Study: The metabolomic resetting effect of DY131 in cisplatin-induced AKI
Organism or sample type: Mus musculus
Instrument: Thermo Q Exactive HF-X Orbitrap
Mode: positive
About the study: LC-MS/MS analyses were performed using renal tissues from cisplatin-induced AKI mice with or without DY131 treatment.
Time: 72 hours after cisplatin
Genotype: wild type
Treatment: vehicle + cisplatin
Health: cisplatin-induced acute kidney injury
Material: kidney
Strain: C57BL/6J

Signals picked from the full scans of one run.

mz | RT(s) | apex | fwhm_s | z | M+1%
416.3 | 226 | 3.6e6 | 5 | 1 | 27
480.3 | 226 | 3.3e6 | 5 | - | -
130.1 | 226 | 2.0e6 | 4 | - | -
207.1 | 226 | 4.5e5 | 5 | - | -
414.3 | 227 | 1.7e6 | 4 | 1 | 25
504.3 | 227 | 4.7e5 | 4 | - | -
454.3 | 228 | 3.8e6 | 3 | 1 | 29
468.3 | 228 | 5.5e5 | 5 | - | -
466.3 | 229 | 1.2e6 | 4 | 1 | 28
412.3 | 229 | 7.1e5 | 4 | - | -
313.3 | 229 | 4.3e5 | 5 | - | -
158.1 | 231 | 6.4e5 | 4 | - | -
440.3 | 232 | 2.5e6 | 4 | 1 | 20
388.3 | 232 | 1.8e6 | 4 | 1 | 23
248.2 | 232 | 1.4e6 | 5 | - | -
111.1 | 232 | 9.5e5 | 60 | - | -
386.3 | 232 | 5.7e5 | 5 | 1 | 26
175.1 | 233 | 3.2e6 | 4 | 1 | 6
526.4 | 233 | 1.2e6 | 4 | 1 | 29
155.1 | 233 | 5.8e5 | 17 | - | -
288.2 | 233 | 4.3e5 | 4 | - | -
275.1 | 234 | 8.7e5 | 7 | - | -
84.1 | 234 | 4.5e5 | 13 | - | -
129.1 | 235 | 7.8e5 | 6 | - | -
116.1 | 236 | 3.4e6 | 5 | 1 | 6
404.1 | 237 | 1.6e6 | 5 | 1 | 14
110.0 | 237 | 7.5e5 | 5 | - | -
380.1 | 237 | 6.7e5 | 6 | - | -
136.6 | 237 | 6.3e5 | 4 | - | -
203.0 | 237 | 4.5e5 | 4 | - | -
327.1 | 237 | 4.3e5 | 4 | - | -
137.0 | 238 | 1.8e8 | 5 | 1 | 5
269.1 | 238 | 2.8e7 | 5 | 1 | 11
537.2 | 238 | 7.9e6 | 5 | 1 | 24
178.1 | 238 | 1.4e6 | 5 | 1 | 7
360.3 | 239 | 5.3e5 | 4 | - | -
307.0 | 240 | 1.7e6 | 12 | 1 | 11
291.1 | 240 | 1.7e6 | 11 | 1 | 10
559.1 | 240 | 7.4e5 | 9 | - | -
141.1 | 241 | 5.4e6 | 18 | - | -
158.1 | 241 | 1.4e6 | 14 | - | -
240.1 | 241 | 9.8e5 | 6 | 1 | 15
136.1 | 243 | 1.9e7 | 24 | - | -
146.0 | 249 | 2.7e6 | 10 | - | -
158.1 | 249 | 1.3e6 | 6 | - | -
556.4 | 249 | 7.0e5 | 4 | 1 | 26
191.0 | 249 | 2.6e6 | 5 | 1 | 6
152.1 | 251 | 1.5e6 | 5 | - | -
260.2 | 251 | 1.3e6 | 4 | 1 | 15
220.1 | 252 | 2.7e6 | 4 | 1 | 10
203.1 | 252 | 1.1e6 | 4 | 1 | 11
158.1 | 255 | 1.2e6 | 9 | - | -
191.0 | 256 | 1.9e6 | 4 | - | -
316.2 | 256 | 1.4e6 | 4 | 1 | 14
134.0 | 256 | 9.0e5 | 7 | 1 | 5
104.1 | 256 | 4.5e5 | 24 | - | -
250.0 | 257 | 6.1e5 | 4 | 1 | 8
145.1 | 257 | 5.0e5 | 28 | - | -
150.1 | 260 | 1.4e6 | 5 | 1 | 5
144.1 | 262 | 7.2e6 | 29 | - | -
160.1 | 262 | 3.0e6 | 4 | 1 | 9
546.3 | 262 | 5.2e5 | 5 | 1 | 34
244.1 | 262 | 4.7e5 | 5 | 1 | 8
113.1 | 262 | 4.5e5 | 27 | - | -
174.1 | 263 | 6.6e5 | 6 | 1 | 7
361.3 | 264 | 1.5e6 | 5 | 1 | 25
188.1 | 264 | 1.4e6 | 4 | 1 | 8
126.1 | 264 | 7.3e5 | 5 | - | -
210.1 | 264 | 6.3e5 | 4 | - | -
258.1 | 264 | 4.3e5 | 4 | - | -
214.1 | 265 | 6.8e5 | 6 | 1 | 12
122.1 | 265 | 6.7e5 | 20 | - | -
112.1 | 266 | 1.2e7 | 29 | - | -
88.1 | 266 | 1.1e6 | 4 | - | -
100.1 | 266 | 1.1e6 | 4 | - | -
223.1 | 266 | 9.8e5 | 17 | - | -
118.1 | 266 | 9.5e5 | 4 | - | -
74.1 | 268 | 2.9e6 | 4 | 1 | 4
246.2 | 268 | 1.5e6 | 7 | 1 | 12
526.3 | 268 | 1.0e6 | 5 | 1 | 27
127.1 | 270 | 5.3e6 | 17 | - | -
280.1 | 272 | 7.4e5 | 7 | 1 | 10
104.1 | 273 | 1.3e6 | 5 | - | -
583.3 | 274 | 6.3e5 | 4 | 1 | 30
341.3 | 274 | 4.4e5 | 5 | 1 | 23
601.3 | 274 | 4.3e5 | 4 | 1 | 30
99.1 | 276 | 1.1e6 | 21 | - | -
302.2 | 277 | 2.5e6 | 4 | 1 | 14
89.0 | 279 | 1.5e6 | 12 | - | -
130.1 | 281 | 7.4e5 | 23 | - | -
232.2 | 282 | 1.1e7 | 4 | 1 | 12
166.1 | 284 | 1.9e7 | 6 | 1 | 9
120.1 | 284 | 1.2e7 | 6 | 1 | 8
103.1 | 284 | 1.0e6 | 6 | - | -
74.1 | 284 | 9.3e5 | 4 | - | -
158.1 | 285 | 6.1e5 | 3 | - | -
152.1 | 286 | 9.9e6 | 5 | 1 | 5
284.1 | 286 | 5.7e6 | 5 | 1 | 10
192.1 | 286 | 6.8e5 | 4 | - | -
172.1 | 286 | 6.2e5 | 4 | - | -
155.0 | 286 | 4.7e5 | 4 | - | -
188.1 | 287 | 2.0e6 | 4 | 1 | 11
205.1 | 287 | 1.7e6 | 5 | - | -
202.1 | 287 | 1.1e6 | 3 | - | -
322.1 | 287 | 6.6e5 | 5 | - | -
306.1 | 287 | 5.7e5 | 5 | - | -
86.1 | 288 | 5.3e6 | 6 | - | -
173.1 | 288 | 5.3e5 | 6 | - | -
132.1 | 289 | 3.0e7 | 6 | 1 | 6
135.1 | 289 | 1.7e6 | 5 | - | -
104.1 | 290 | 3.9e8 | 6 | 1 | 5
207.2 | 290 | 5.9e6 | 4 | 1 | 9
221.2 | 293 | 1.3e7 | 4 | 1 | 11
118.1 | 294 | 8.3e7 | 5 | 1 | 5
235.2 | 294 | 2.0e6 | 3 | 1 | 7
127.1 | 294 | 1.0e6 | 5 | - | -
140.1 | 294 | 8.8e5 | 5 | - | -
276.2 | 299 | 9.7e5 | 4 | 1 | 13
132.1 | 300 | 1.9e7 | 7 | - | -
86.1 | 300 | 5.0e6 | 7 | 1 | 5
116.1 | 300 | 4.3e5 | 5 | - | -
186.1 | 301 | 5.5e5 | 5 | 1 | 9
218.1 | 303 | 5.8e6 | 4 | 1 | 9
282.1 | 304 | 6.5e6 | 5 | 1 | 11
130.1 | 305 | 3.0e6 | 18 | - | -
99.1 | 305 | 6.6e5 | 20 | - | -
136.1 | 308 | 3.4e6 | 13 | - | -
105.1 | 308 | 9.2e5 | 9 | - | -
181.0 | 309 | 4.6e6 | 24 | 1 | 6
165.1 | 309 | 1.5e6 | 24 | - | -
222.1 | 309 | 1.4e6 | 23 | - | -
133.0 | 309 | 1.1e6 | 6 | 1 | 12
206.1 | 309 | 4.4e5 | 17 | - | -
150.1 | 310 | 5.7e6 | 6 | 1 | 5
104.1 | 312 | 1.6e7 | 7 | - | -
288.1 | 312 | 9.1e5 | 5 | 1 | 13
116.1 | 314 | 7.9e5 | 8 | - | -
162.1 | 315 | 1.2e7 | 7 | 1 | 6
84.0 | 315 | 7.8e5 | 6 | - | -
176.2 | 315 | 3.6e6 | 5 | - | -
171.1 | 315 | 1.4e6 | 8 | - | -
126.0 | 317 | 2.1e8 | 4 | 1 | 2
137.1 | 317 | 4.8e7 | 5 | 1 | 7
167.0 | 317 | 2.1e7 | 4 | 1 | 3
251.0 | 317 | 1.4e7 | 4 | - | -
143.1 | 317 | 3.5e6 | 5 | - | -
501.1 | 317 | 2.8e6 | 4 | 1 | 11
626.1 | 317 | 2.2e6 | 4 | 1 | 17
108.0 | 317 | 1.8e6 | 4 | - | -
376.0 | 317 | 1.4e6 | 4 | - | -
253.0 | 317 | 1.3e6 | 4 | - | -
276.1 | 317 | 1.1e6 | 5 | 1 | 11
751.1 | 317 | 8.8e5 | 4 | 1 | 20
876.1 | 317 | 8.0e5 | 4 | - | -
113.0 | 318 | 6.9e5 | 5 | - | -
187.0 | 318 | 6.3e5 | 5 | - | -
246.0 | 318 | 5.6e5 | 6 | - | -
120.1 | 320 | 1.4e7 | 16 | 1 | 5
226.1 | 320 | 1.0e6 | 4 | - | -
102.1 | 322 | 1.8e6 | 20 | 1 | 5
212.1 | 323 | 3.1e6 | 4 | 1 | 8
118.1 | 324 | 1.9e7 | 6 | 1 | 5
229.2 | 324 | 1.1e7 | 5 | 1 | 10
276.2 | 324 | 2.9e6 | 4 | 1 | 16
203.1 | 324 | 8.5e5 | 4 | - | -
318.2 | 324 | 7.9e5 | 4 | 1 | 16
72.1 | 324 | 4.6e5 | 5 | - | -
141.1 | 325 | 1.9e7 | 4 | 1 | 5
95.1 | 325 | 3.1e6 | 4 | 1 | 4
182.1 | 326 | 3.8e6 | 5 | - | -
241.2 | 326 | 1.7e6 | 4 | 1 | 15
204.1 | 327 | 1.2e8 | 5 | 1 | 10
85.0 | 327 | 1.9e6 | 5 | - | -
144.1 | 327 | 5.5e5 | 5 | - | -
262.2 | 328 | 1.1e6 | 5 | - | -
188.1 | 330 | 2.4e6 | 6 | - | -
184.1 | 330 | 6.2e5 | 5 | - | -
116.1 | 331 | 3.6e7 | 4 | 1 | 5
130.1 | 331 | 4.4e6 | 4 | - | -
84.1 | 331 | 4.8e5 | 5 | - | -
192.0 | 333 | 3.0e6 | 4 | - | -
84.9 | 334 | 3.1e6 | 6 | - | -
86.9 | 334 | 1.2e6 | 5 | - | -
182.9 | 335 | 4.8e5 | 5 | - | -
136.9 | 337 | 9.0e7 | 5 | 1 | 2
234.9 | 337 | 4.7e7 | 5 | 1 | 5
332.9 | 337 | 3.8e7 | 4 | 1 | 6
528.8 | 337 | 7.7e6 | 5 | 1 | 11
430.9 | 337 | 7.3e6 | 5 | 1 | 10
626.8 | 337 | 6.3e6 | 5 | 1 | 13
530.8 | 337 | 3.1e6 | 5 | 1 | 11
628.8 | 337 | 2.9e6 | 4 | 1 | 16
432.9 | 337 | 2.6e6 | 5 | - | -
724.8 | 337 | 1.7e6 | 5 | 1 | 15
822.8 | 337 | 1.1e6 | 4 | 1 | 19
336.9 | 337 | 1.0e6 | 5 | - | -
726.8 | 337 | 1.0e6 | 4 | - | -
766.7 | 337 | 6.8e5 | 5 | - | -
238.9 | 337 | 6.7e5 | 5 | - | -
920.7 | 337 | 6.4e5 | 4 | - | -
862.7 | 337 | 6.2e5 | 5 | 1 | 29
922.8 | 337 | 6.1e5 | 4 | - | -
80.0 | 337 | 4.7e5 | 5 | - | -
176.9 | 337 | 1.9e7 | 8 | - | -
290.9 | 337 | 2.0e6 | 6 | - | -
372.8 | 337 | 1.6e6 | 6 | 1 | 5
666.8 | 337 | 1.2e6 | 5 | - | -
764.7 | 337 | 1.0e6 | 5 | 1 | 20
824.8 | 337 | 9.5e5 | 5 | - | -
96.9 | 337 | 8.7e5 | 9 | - | -
470.8 | 337 | 8.3e5 | 5 | - | -
668.8 | 337 | 6.6e5 | 5 | - | -
140.9 | 337 | 6.6e5 | 5 | - | -
864.7 | 337 | 5.9e5 | 5 | - | -
374.8 | 337 | 5.7e5 | 5 | - | -
292.9 | 337 | 5.6e5 | 6 | - | -
568.8 | 337 | 5.1e5 | 6 | - | -
962.7 | 337 | 4.9e5 | 5 | - | -
94.9 | 338 | 7.0e6 | 8 | - | -
178.9 | 338 | 3.8e6 | 8 | - | -
286.1 | 342 | 1.3e6 | 5 | 1 | 12
248.1 | 343 | 4.0e7 | 4 | 1 | 12
102.1 | 343 | 1.3e6 | 13 | - | -
222.1 | 343 | 4.6e5 | 30 | - | -
164.1 | 343 | 4.6e5 | 3 | - | -
120.1 | 344 | 8.4e6 | 10 | 1 | 4
104.1 | 344 | 5.4e6 | 11 | - | -
127.1 | 344 | 4.3e5 | 7 | - | -
218.1 | 345 | 8.5e6 | 4 | 1 | 9
204.1 | 346 | 8.5e6 | 7 | 1 | 7
181.0 | 346 | 1.3e6 | 30 | - | -
131.1 | 348 | 1.6e6 | 5 | - | -
130.1 | 348 | 9.2e5 | 10 | - | -
76.1 | 350 | 9.3e6 | 3 | 1 | 4
230.1 | 350 | 9.6e5 | 5 | 1 | 9
151.1 | 351 | 1.6e7 | 6 | 1 | 6
85.1 | 352 | 2.0e6 | 6 | - | -
160.2 | 352 | 1.7e6 | 5 | 1 | 5
146.1 | 353 | 5.5e5 | 7 | - | -
245.1 | 354 | 2.9e6 | 4 | 1 | 9
283.1 | 354 | 9.6e5 | 5 | 1 | 10
184.1 | 354 | 8.0e5 | 4 | 1 | 8
126.1 | 357 | 3.9e6 | 7 | - | -
132.1 | 357 | 9.9e5 | 5 | 1 | 6
109.1 | 357 | 9.9e5 | 7 | - | -
292.2 | 359 | 9.8e5 | 4 | 1 | 13
160.1 | 359 | 4.9e5 | 13 | - | -
111.1 | 362 | 5.6e5 | 12 | - | -
344.2 | 363 | 1.0e6 | 4 | 1 | 17
110.0 | 364 | 2.2e6 | 4 | - | -
360.2 | 365 | 1.0e6 | 4 | 1 | 22
155.1 | 365 | 8.0e5 | 4 | - | -
174.1 | 365 | 7.0e5 | 11 | - | -
346.2 | 366 | 5.0e5 | 4 | - | -
116.1 | 367 | 1.1e6 | 4 | - | -
260.1 | 367 | 8.6e5 | 4 | - | -
275.2 | 367 | 8.0e5 | 4 | 1 | 11
99.1 | 367 | 5.5e5 | 5 | - | -
90.1 | 368 | 9.3e6 | 5 | 1 | 3
247.1 | 368 | 1.6e6 | 4 | - | -
265.1 | 368 | 6.9e5 | 3 | - | -
132.1 | 369 | 1.8e8 | 5 | 1 | 4
263.1 | 369 | 5.2e6 | 3 | - | -
285.1 | 369 | 4.5e6 | 5 | - | -
114.1 | 369 | 1.1e6 | 6 | - | -
154.1 | 370 | 8.0e7 | 4 | 1 | 4
176.0 | 370 | 5.4e7 | 4 | 1 | 5
136.0 | 370 | 2.9e7 | 4 | 1 | 4
258.0 | 370 | 8.2e6 | 5 | - | -
340.0 | 370 | 4.6e6 | 4 | - | -
329.1 | 370 | 4.5e6 | 4 | - | -
307.1 | 370 | 3.2e6 | 3 | - | -
216.0 | 370 | 2.3e6 | 4 | - | -
217.1 | 370 | 2.0e6 | 4 | - | -
195.1 | 370 | 1.3e6 | 4 | - | -
298.0 | 370 | 1.3e6 | 5 | - | -
170.0 | 370 | 1.0e6 | 4 | - | -
282.0 | 370 | 7.2e5 | 4 | - | -
105.0 | 371 | 7.4e7 | 4 | 1 | 2
269.0 | 371 | 7.1e7 | 4 | 1 | 6
187.0 | 371 | 6.2e7 | 4 | 1 | 4
146.0 | 371 | 1.6e7 | 4 | 1 | 3
351.0 | 371 | 1.5e7 | 4 | 1 | 8
433.0 | 371 | 1.0e7 | 4 | - | -
515.0 | 371 | 7.4e6 | 4 | - | -
597.0 | 371 | 3.0e6 | 4 | - | -
422.0 | 371 | 1.4e6 | 4 | - | -
692.0 | 371 | 4.9e5 | 4 | - | -
129.0 | 372 | 3.3e7 | 5 | - | -
293.0 | 372 | 9.4e6 | 4 | - | -
227.0 | 372 | 8.5e6 | 4 | 1 | 18
375.0 | 372 | 4.0e6 | 4 | - | -
539.0 | 372 | 3.0e6 | 4 | - | -
457.0 | 372 | 2.7e6 | 4 | - | -
250.9 | 372 | 2.1e6 | 5 | - | -
621.0 | 372 | 2.0e6 | 4 | - | -
703.0 | 372 | 1.4e6 | 4 | - | -
333.0 | 372 | 1.2e6 | 5 | - | -
398.9 | 372 | 8.8e5 | 4 | - | -
644.9 | 372 | 8.6e5 | 4 | - | -
480.9 | 372 | 8.5e5 | 4 | - | -
562.9 | 372 | 8.3e5 | 4 | - | -
726.9 | 372 | 7.2e5 | 4 | - | -
497.0 | 372 | 5.6e5 | 4 | - | -
415.0 | 372 | 5.5e5 | 4 | - | -
211.0 | 372 | 4.6e5 | 4 | - | -
579.0 | 372 | 4.5e5 | 4 | - | -
184.1 | 373 | 2.7e7 | 4 | 1 | 6
266.1 | 373 | 2.0e6 | 4 | - | -
316.9 | 373 | 1.1e6 | 4 | - | -
234.9 | 374 | 9.4e5 | 6 | - | -
274.9 | 374 | 7.0e5 | 5 | - | -
168.9 | 374 | 5.9e5 | 5 | - | -
162.1 | 375 | 1.4e8 | 5 | 1 | 7
102.1 | 375 | 6.8e5 | 6 | - | -
203.1 | 376 | 1.5e6 | 5 | 1 | 20
261.1 | 376 | 4.4e5 | 3 | - | -
120.1 | 377 | 2.5e6 | 10 | - | -
118.1 | 377 | 1.9e6 | 4 | - | -
132.1 | 378 | 1.7e7 | 9 | 1 | 4
230.1 | 378 | 1.3e6 | 5 | - | -
125.1 | 378 | 6.0e5 | 8 | 1 | 17
144.1 | 379 | 2.9e6 | 4 | - | -
146.1 | 380 | 2.0e6 | 5 | - | -
407.2 | 380 | 5.7e5 | 4 | - | -
175.1 | 381 | 4.9e5 | 6 | - | -
129.1 | 382 | 3.9e6 | 4 | - | -
362.2 | 382 | 2.1e6 | 4 | 1 | 19
190.1 | 383 | 1.0e6 | 7 | - | -
117.1 | 384 | 1.9e7 | 5 | - | -
99.1 | 384 | 2.5e6 | 5 | 1 | 5
176.1 | 384 | 1.3e6 | 7 | 1 | 8
256.1 | 385 | 5.4e5 | 7 | 1 | 10
214.1 | 386 | 1.3e6 | 8 | - | -
90.1 | 387 | 2.4e6 | 4 | - | -
136.1 | 388 | 2.4e6 | 18 | - | -
246.1 | 388 | 6.0e5 | 7 | - | -
276.1 | 388 | 5.7e5 | 4 | 1 | 14
111.1 | 388 | 5.4e5 | 17 | - | -
229.2 | 389 | 7.3e6 | 5 | 1 | 11
241.1 | 389 | 2.2e6 | 4 | - | -
263.1 | 389 | 1.6e6 | 4 | 1 | 7
148.0 | 389 | 1.0e6 | 8 | - | -
181.0 | 389 | 7.3e5 | 51 | 1 | 14
393.2 | 390 | 2.2e6 | 4 | 1 | 19
406.1 | 390 | 1.3e6 | 4 | 1 | 13
217.1 | 391 | 1.6e6 | 4 | 1 | 8
174.1 | 391 | 5.5e5 | 22 | - | -
104.1 | 393 | 1.0e7 | 4 | 1 | 4
86.1 | 393 | 2.4e6 | 4 | - | -
87.0 | 393 | 2.2e6 | 4 | 1 | 4
314.2 | 393 | 1.6e6 | 4 | 1 | 17
123.1 | 394 | 1.0e6 | 20 | - | -
302.2 | 394 | 8.9e5 | 4 | 1 | 18
231.2 | 394 | 9.2e5 | 4 | - | -
191.0 | 394 | 8.0e5 | 6 | 1 | 7
258.1 | 394 | 6.4e5 | 4 | - | -
255.1 | 394 | 5.8e5 | 7 | - | -
147.1 | 395 | 6.5e7 | 6 | 1 | 5
130.0 | 395 | 3.7e7 | 6 | 1 | 7
84.0 | 395 | 7.1e6 | 6 | 1 | 4
169.1 | 395 | 6.1e6 | 6 | - | -
316.2 | 395 | 3.9e6 | 5 | 1 | 17
318.2 | 395 | 3.8e6 | 4 | 1 | 15
171.1 | 395 | 3.7e6 | 6 | 1 | 7
185.0 | 395 | 1.4e6 | 6 | 1 | 9
101.1 | 395 | 1.2e6 | 6 | - | -
214.1 | 396 | 2.9e6 | 10 | 1 | 9
261.1 | 396 | 1.3e6 | 4 | - | -
244.1 | 396 | 1.2e6 | 5 | - | -
283.1 | 396 | 1.2e6 | 4 | 1 | 8
299.1 | 396 | 6.6e5 | 4 | - | -
199.0 | 397 | 5.8e5 | 5 | 1 | 22
146.1 | 398 | 2.1e7 | 4 | - | -
358.2 | 398 | 6.0e5 | 4 | - | -
360.2 | 399 | 5.9e6 | 3 | 1 | 20
228.1 | 399 | 1.5e6 | 14 | - | -
106.0 | 399 | 7.3e5 | 6 | - | -
176.1 | 400 | 7.4e6 | 4 | - | -
133.1 | 401 | 1.4e6 | 7 | - | -
302.2 | 401 | 8.3e5 | 5 | - | -
346.2 | 401 | 4.6e5 | 4 | - | -
175.1 | 402 | 4.5e6 | 4 | - | -
332.2 | 402 | 6.2e5 | 4 | - | -
304.2 | 403 | 8.5e7 | 4 | 1 | 15
170.1 | 403 | 1.7e6 | 5 | - | -
160.1 | 405 | 1.4e8 | 5 | 1 | 8
258.1 | 406 | 4.1e8 | 4 | 1 | 9
515.2 | 406 | 3.4e7 | 4 | 1 | 16
104.1 | 406 | 1.2e7 | 5 | 1 | 4
184.1 | 406 | 4.8e6 | 4 | 1 | 6
772.3 | 406 | 2.2e6 | 4 | - | -
125.0 | 406 | 1.6e6 | 4 | - | -
537.2 | 407 | 2.5e6 | 5 | 1 | 22
257.0 | 407 | 1.1e6 | 4 | - | -
794.3 | 407 | 8.0e5 | 4 | 1 | 24
483.2 | 407 | 5.6e5 | 4 | - | -
99.0 | 407 | 5.4e5 | 4 | - | -
280.1 | 408 | 1.2e7 | 6 | 1 | 9
226.1 | 408 | 6.7e6 | 7 | 1 | 8
